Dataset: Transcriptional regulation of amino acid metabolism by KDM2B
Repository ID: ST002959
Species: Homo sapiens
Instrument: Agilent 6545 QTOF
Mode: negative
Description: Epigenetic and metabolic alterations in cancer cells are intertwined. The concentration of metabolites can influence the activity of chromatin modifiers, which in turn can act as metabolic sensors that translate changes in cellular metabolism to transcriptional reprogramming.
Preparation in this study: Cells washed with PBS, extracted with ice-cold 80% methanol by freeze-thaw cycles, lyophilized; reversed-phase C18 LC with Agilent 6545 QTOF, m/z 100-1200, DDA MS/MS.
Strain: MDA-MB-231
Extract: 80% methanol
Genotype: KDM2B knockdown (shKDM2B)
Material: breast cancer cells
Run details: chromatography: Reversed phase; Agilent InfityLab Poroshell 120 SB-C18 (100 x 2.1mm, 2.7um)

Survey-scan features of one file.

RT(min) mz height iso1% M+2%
0.08 233.1545 4.8e4 15 -
0.13 174.0079 5.0e4 - -
0.34 162.9854 5.2e4 - -
0.51 163.0046 4.8e4 - -
0.52 174.0444 7.7e4 - -
0.55 162.9854 5.6e4 - -
0.62 151.0601 4.0e4 - -
0.77 163.0047 5.1e4 - -
0.81 162.9853 5.1e4 - -
0.83 219.0311 4.3e4 - -
0.95 178.9768 3.0e5 - -
0.95 206.9719 2.0e5 - -
0.95 117.0179 9.2e4 - -
0.95 409.2665 7.7e4 17 -
0.95 634.2456 6.4e4 25 41
0.95 658.2894 3.7e4 29 -
0.96 644.2753 3.5e5 24 7
0.96 352.2092 1.7e5 17 -
0.96 626.2652 1.7e5 25 8
0.96 222.9840 6.2e4 - -
0.96 342.1794 5.6e4 - -
0.98 138.9197 7.9e4 12 74
0.98 191.9452 5.4e4 - -
0.98 365.8836 5.4e4 - -
0.98 259.0475 4.8e4 - -
0.99 320.8865 8.8e4 - -
1.00 278.9071 3.7e5 13 47
1.00 234.9769 2.8e5 - -
1.00 168.8351 2.7e5 - -
1.00 532.8752 2.1e5 29 -
1.00 166.9232 1.9e5 - -
1.00 172.8289 1.9e5 - -
1.00 302.9691 1.6e5 - -
1.00 392.8877 1.2e5 - -
1.00 154.9316 1.2e5 - -
1.00 434.8693 9.3e4 12 12
1.00 376.9101 8.2e4 37 69
1.00 548.8517 7.6e4 - -
1.00 328.8801 7.6e4 - -
1.00 156.9284 7.4e4 - -
1.00 394.8845 7.3e4 - -
1.00 186.9725 6.6e4 - -
1.00 202.9175 6.4e4 - -
1.00 197.9013 6.2e4 - -
1.00 322.9410 5.9e4 28 -
1.00 306.9085 5.6e4 - -
1.00 246.9610 5.6e4 - -
1.00 308.9060 4.9e4 - -
1.00 122.9507 4.8e4 - -
1.00 406.9099 4.7e4 - -
1.00 164.0362 4.5e4 - -
1.00 210.9491 4.3e4 - -
1.00 442.8610 4.2e4 - -
1.00 254.8981 3.8e4 - -
1.02 146.9601 3.2e5 - -
1.02 516.8973 3.1e5 44 49
1.02 178.9479 1.8e5 - -
1.02 318.9465 1.7e5 - -
1.02 244.9633 1.6e5 - -
1.02 198.9219 1.6e5 - -
1.02 312.9031 1.4e5 - -
1.02 189.9886 1.3e5 - -
1.02 314.8996 1.0e5 20 -
1.02 200.9186 9.9e4 - -
1.02 348.9577 9.6e4 - -
1.02 292.9295 8.3e4 16 -
1.02 163.0409 7.4e4 - -
1.02 501.9209 7.0e4 - -
1.02 307.1368 3.6e4 - -
1.03 606.8783 1.7e5 - -
1.05 612.8954 3.3e5 30 -
1.05 324.9638 2.1e5 - -
1.05 308.9810 2.1e5 - -
1.05 374.9070 1.9e5 - -
1.05 778.8506 1.7e5 - -
1.05 240.9935 1.5e5 - -
1.05 764.8486 1.5e5 - -
1.05 462.8778 7.1e4 - -
1.05 760.8372 5.3e4 - -
1.06 653.8772 3.5e5 - -
1.06 951.8328 3.4e5 - -
1.06 854.8276 3.1e5 43 -
1.06 906.8406 2.9e5 - -
1.06 816.8582 2.5e5 - -
1.06 748.3707 2.1e5 122 -
1.06 922.8150 2.0e5 - -
1.06 442.8940 2.0e5 - -
1.06 510.8814 1.8e5 - -
1.06 444.9567 1.7e5 - -
1.06 578.8702 1.6e5 - -
1.06 688.3709 1.5e5 - -
1.06 744.8602 1.3e5 67 -
1.06 668.8840 1.3e5 - -
1.06 884.8471 1.3e5 - -
1.06 101.0229 1.3e5 - -
1.06 646.8577 1.3e5 - -
1.06 824.8450 9.6e4 - -
1.06 569.9070 6.1e4 - -
1.07 944.8100 3.6e5 - -
1.07 623.3936 3.1e5 - -
1.07 611.8939 2.4e5 - -
1.07 705.8845 1.9e5 - -
1.07 637.8968 1.7e5 - -
1.07 892.8322 1.6e5 - -
1.07 797.8395 1.3e5 - -
1.07 729.8508 1.1e5 - -
1.07 937.8217 9.6e4 - -
1.07 971.8165 8.1e4 - -
1.09 712.8388 1.3e5 - -
1.09 196.9462 9.9e4 - -
1.10 128.9583 3.2e5 - -
1.11 260.8912 1.2e5 - -
1.12 134.9421 2.8e5 - -
1.13 409.7443 3.1e5 - -
1.13 258.8922 1.4e5 - -
1.14 535.6458 1.4e5 - -
1.15 555.6381 1.4e5 - -
1.15 643.5749 9.3e4 - -
1.17 405.7165 2.7e5 - -
1.17 639.5485 1.4e5 - -
1.17 818.4511 1.3e5 - -
1.17 836.4222 1.1e5 - -
1.17 641.5454 1.0e5 - -
1.18 704.5317 2.3e5 - -
1.18 523.6309 1.9e5 - -
1.18 631.5611 1.6e5 - -
1.18 760.4895 1.5e5 - -
1.18 728.4835 1.2e5 - -
1.18 300.7487 7.8e4 - -
1.18 310.7988 7.6e4 - -
1.19 472.6942 3.6e5 - -
1.19 455.6896 3.5e5 - -
1.19 543.6260 3.5e5 - -
1.19 660.5490 3.2e5 - -
1.19 166.8596 3.2e5 - -
1.19 379.7424 3.2e5 - -
1.19 680.5020 3.2e5 - -
1.19 290.8550 3.1e5 - -
1.19 604.5812 3.0e5 - -
1.19 552.6118 2.9e5 - -
1.19 808.4006 2.8e5 - -
1.19 658.5537 2.8e5 - -
1.19 812.3947 2.7e5 - -
1.19 662.5437 2.7e5 - -
1.19 553.6100 2.7e5 - -
1.19 600.5915 2.6e5 - -
1.19 581.5909 2.5e5 - -
1.19 478.6676 2.4e5 - -
1.19 499.6777 2.4e5 - -
1.19 414.7355 2.4e5 - -
1.19 557.6361 2.3e5 - -
1.19 615.5951 2.3e5 - -
1.19 806.4471 2.2e5 - -
1.19 378.7439 2.0e5 - -
1.19 633.5578 2.0e5 - -
1.19 517.6424 2.0e5 - -
1.19 694.4795 1.8e5 - -
1.19 700.5347 1.8e5 - -
1.19 381.7385 1.8e5 - -
1.19 172.9404 1.8e5 - -
1.19 719.4927 1.7e5 - -
1.19 521.6335 1.7e5 - -
1.19 548.6399 1.5e5 - -
1.19 496.6807 1.5e5 - -
1.19 776.4610 1.4e5 - -
1.19 854.4275 1.4e5 - -
1.19 791.4680 1.4e5 - -
1.19 691.5168 1.3e5 - -
1.19 424.7182 1.2e5 - -
1.19 118.9293 1.1e5 - -
1.19 351.7613 1.1e5 - -
1.19 681.5238 1.1e5 - -
1.19 762.4877 1.1e5 - -
1.19 748.4780 9.5e4 - -
1.19 726.4849 7.7e4 - -
1.20 580.5590 3.5e5 - -
1.20 457.6872 3.5e5 - -
1.20 368.7504 3.4e5 - -
1.20 367.7524 3.4e5 - -
1.20 575.6018 3.2e5 - -
1.20 674.5112 3.0e5 - -
1.20 495.6496 2.9e5 - -
1.20 494.6522 2.9e5 - -
1.20 542.6286 2.8e5 - -
1.20 790.4302 2.8e5 - -
1.20 702.5335 2.8e5 - -
1.20 720.4982 2.8e5 - -
1.20 603.5820 2.7e5 - -
1.20 585.6157 2.7e5 - -
1.20 718.5049 2.7e5 - -
1.20 601.5850 2.6e5 - -
1.20 649.5260 2.4e5 - -
1.20 483.6695 2.3e5 - -
1.20 492.6548 2.2e5 - -
1.20 814.3912 2.1e5 - -
1.20 614.5952 2.1e5 - -
1.20 692.4835 2.0e5 - -
1.20 473.6536 1.9e5 - -
1.20 736.4655 1.9e5 - -
1.20 589.5718 1.7e5 - -
